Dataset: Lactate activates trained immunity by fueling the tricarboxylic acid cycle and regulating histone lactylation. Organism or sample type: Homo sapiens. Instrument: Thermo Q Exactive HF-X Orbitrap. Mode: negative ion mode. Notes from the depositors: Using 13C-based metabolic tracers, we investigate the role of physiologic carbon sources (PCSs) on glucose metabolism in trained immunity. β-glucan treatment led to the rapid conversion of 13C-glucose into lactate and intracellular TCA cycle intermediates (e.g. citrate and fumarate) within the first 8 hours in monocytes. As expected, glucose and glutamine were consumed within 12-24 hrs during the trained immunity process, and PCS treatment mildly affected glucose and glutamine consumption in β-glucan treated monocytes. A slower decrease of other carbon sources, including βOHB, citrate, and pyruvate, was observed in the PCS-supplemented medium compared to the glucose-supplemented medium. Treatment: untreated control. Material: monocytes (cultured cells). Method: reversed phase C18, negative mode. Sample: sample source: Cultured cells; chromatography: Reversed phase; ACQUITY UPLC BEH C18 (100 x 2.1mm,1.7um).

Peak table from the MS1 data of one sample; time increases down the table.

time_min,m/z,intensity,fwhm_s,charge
12.98,709.5353,1.4e3,5,-
12.98,834.5707,1.3e3,4,-
12.98,851.5718,1.1e3,3,-
13.00,854.5992,2.7e3,6,-
13.00,746.5176,1.9e3,7,1
13.00,875.5709,1.7e3,5,-
13.00,879.6022,1.2e3,3,-
13.00,786.5140,1.2e3,5,-
13.03,878.5986,2.1e3,12,-
13.04,855.6026,1.6e3,7,-
13.05,790.5454,1.1e3,7,-
13.08,879.6016,1.2e3,4,-
13.41,700.8056,1.2e3,4,-
13.52,700.8068,7.8e2,3,-
13.85,724.6401,8.1e2,3,-
14.90,682.9879,9.6e2,4,-
